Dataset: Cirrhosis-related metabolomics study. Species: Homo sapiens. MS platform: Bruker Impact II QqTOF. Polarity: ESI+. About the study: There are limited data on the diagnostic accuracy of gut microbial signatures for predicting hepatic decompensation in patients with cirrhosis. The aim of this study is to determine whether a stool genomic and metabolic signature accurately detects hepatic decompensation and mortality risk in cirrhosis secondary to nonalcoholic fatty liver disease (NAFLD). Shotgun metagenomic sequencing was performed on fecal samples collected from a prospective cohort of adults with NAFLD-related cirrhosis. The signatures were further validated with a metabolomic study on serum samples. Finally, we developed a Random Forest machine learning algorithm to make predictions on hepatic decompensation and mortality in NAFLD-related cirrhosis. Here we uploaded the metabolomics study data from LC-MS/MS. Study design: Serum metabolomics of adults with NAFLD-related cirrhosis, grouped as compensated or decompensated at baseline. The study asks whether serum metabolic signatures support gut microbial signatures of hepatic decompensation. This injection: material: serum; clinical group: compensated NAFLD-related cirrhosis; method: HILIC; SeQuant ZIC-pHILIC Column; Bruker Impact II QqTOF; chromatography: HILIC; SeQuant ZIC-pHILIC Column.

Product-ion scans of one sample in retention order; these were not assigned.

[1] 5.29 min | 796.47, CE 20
87.08 5
89.06 18
103.08 10
133.09 15
147.11 7
177.12 7
184.08 5
191.14 5
496.35 100
497.35 29
498.35 8

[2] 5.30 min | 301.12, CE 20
86.10 100
243.14 67
255.12 67

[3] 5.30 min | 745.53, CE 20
73.07 13
87.05 17
87.08 17
89.06 100
101.06 16
101.10 15
103.08 40
115.12 13
117.10 11
131.11 11
133.09 77
147.11 27
159.14 15
177.12 26
191.13 29
205.15 14
235.16 12
301.13 17

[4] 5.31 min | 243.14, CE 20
69.07 4
84.05 94
85.05 5
86.10 100
129.07 6
130.06 12
132.11 60
133.11 4
197.13 26
243.14 6

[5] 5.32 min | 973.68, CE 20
496.35 17
520.35 9
521.35 8
522.36 44
523.37 12
524.38 100
525.38 28
526.39 6

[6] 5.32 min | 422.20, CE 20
86.10 11
105.04 100
132.11 29
180.07 86
197.13 25
243.14 97
244.14 15

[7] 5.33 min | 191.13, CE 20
67.06 22
69.04 11
69.07 12
71.05 21
91.06 14
93.07 29
95.09 100
109.11 29
119.09 23
137.10 53
155.11 30
162.06 24

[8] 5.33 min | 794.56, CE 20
87.08 5
89.06 21
101.06 5
103.08 18
131.11 4
133.09 16
147.11 8
177.12 7
184.08 6
191.13 6
496.35 100
497.35 21
792.56 5

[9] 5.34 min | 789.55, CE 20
87.05 22
87.08 26
89.06 100
101.06 20
101.10 17
103.08 44
117.09 17
129.10 17
131.11 13
133.09 75
145.13 15
147.11 42
161.12 16
177.12 24
184.08 35
191.13 23
205.15 15
235.16 15
786.61 39
787.61 36

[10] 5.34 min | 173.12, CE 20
95.09 100

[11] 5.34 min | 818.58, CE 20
73.03 15
73.07 17
85.07 16
87.08 22
89.06 100
101.06 18
103.08 53
115.12 18
117.10 16
129.10 28
131.11 16
133.09 81
143.11 18
147.11 57
161.12 15
177.12 27
191.13 32
205.15 15
496.35 54
497.35 40
498.36 15
520.35 38
522.36 29
818.58 18

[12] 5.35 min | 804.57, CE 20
85.07 23
87.08 28
89.06 100
101.06 28
101.10 29
103.08 66
115.12 17
117.10 21
129.10 19
131.11 17
133.09 88
145.13 21
147.11 56
161.12 19
177.12 45
184.08 49
191.13 32
235.16 16
496.35 29
497.36 18

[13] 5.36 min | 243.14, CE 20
84.05 100
85.05 5
86.10 98
87.10 5
129.07 5
130.05 10
132.11 53
133.11 5
197.13 26
243.14 9

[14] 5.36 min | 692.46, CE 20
73.03 6
87.05 6
89.06 37
103.08 12
117.10 5
133.09 22
147.11 9
177.12 9
191.13 10
243.14 12
244.15 4
414.31 100
415.31 31
432.32 63
433.32 18
450.33 68
451.33 24
452.34 7
692.45 25

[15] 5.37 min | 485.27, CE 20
86.10 5
104.11 31
132.11 19
184.08 10
197.13 23
243.14 100
244.14 12
482.34 6
482.37 12
483.34 14
483.37 18
485.27 6

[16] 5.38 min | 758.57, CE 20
85.07 4
87.05 5
87.08 8
89.06 36
101.06 7
101.10 7
103.08 20
115.12 4
117.10 6
129.10 5
131.11 7
133.09 28
143.11 4
147.11 13
159.14 6
177.12 11
184.08 80
185.08 4
191.13 11
205.15 7
758.58 100

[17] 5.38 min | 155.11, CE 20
95.09 65
136.04 77
153.07 100

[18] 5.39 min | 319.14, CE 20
227.12 26
241.10 89
255.12 81
256.10 61
283.11 88
301.12 100
302.11 90
303.11 25

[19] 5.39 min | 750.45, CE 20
73.03 13
73.07 9
85.07 8
87.05 11
87.08 16
89.06 76
99.08 9
101.06 8
101.10 9
103.08 36
115.12 11
117.10 13
129.10 11
133.09 64
145.13 11
147.11 26
159.14 10
177.12 24
191.13 26
205.15 11
301.13 100
302.13 17
748.36 7
748.54 10
750.44 15

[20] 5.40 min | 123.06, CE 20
80.05 51
123.06 100

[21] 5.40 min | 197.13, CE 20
84.05 80
103.04 100

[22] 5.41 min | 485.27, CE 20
86.10 5
104.11 14
132.11 15
184.08 6
197.13 21
243.14 100
244.14 12
482.33 4
482.37 11
483.34 11
483.37 15
485.27 7

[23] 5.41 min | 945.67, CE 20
496.35 100
497.35 28
498.35 5

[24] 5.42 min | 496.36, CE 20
104.11 70
184.08 100
185.08 5
478.34 5
496.35 85

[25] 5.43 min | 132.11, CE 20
86.10 100
89.07 34

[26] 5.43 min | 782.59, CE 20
73.03 11
73.07 7
87.05 16
87.08 11
89.06 66
101.06 9
101.10 12
103.08 36
115.12 12
117.09 10
131.11 7
133.09 55
145.13 8
147.11 25
159.14 9
161.12 9
177.12 19
184.08 100
191.13 19
205.15 8
235.16 8
249.18 7
496.35 8
779.88 6
780.56 15
782.38 6
782.58 84

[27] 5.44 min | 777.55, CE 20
73.03 12
73.07 11
85.07 15
87.05 23
87.08 16
89.06 100
90.07 11
101.06 24
101.10 19
103.08 53
115.12 16
117.10 11
129.10 14
131.11 22
133.09 96
145.13 20
147.11 41
159.14 14
161.12 17
177.12 32
184.08 22
191.13 27
205.15 14
235.16 15
496.35 18
757.57 13
777.39 11
777.55 16

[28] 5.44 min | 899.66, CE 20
89.06 40
101.10 10
103.08 16
117.10 14
131.11 11
133.09 45
145.13 13
147.11 18
177.12 15
191.13 13
301.13 16
414.31 34
415.31 17
432.32 77
433.32 22
450.33 100
451.33 39
496.35 33
899.65 59

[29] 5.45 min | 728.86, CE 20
73.07 11
85.07 11
87.05 20
87.08 15
89.06 100
101.06 15
101.10 17
103.08 43
115.12 14
117.10 11
133.09 73
145.13 13
147.11 32
177.12 26
184.08 55
191.13 21
205.15 11
235.16 10
414.31 33
415.31 12
432.32 12
450.33 13
726.44 10
729.02 11

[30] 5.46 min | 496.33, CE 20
104.11 66
184.08 100
185.08 5
478.34 5
496.35 78
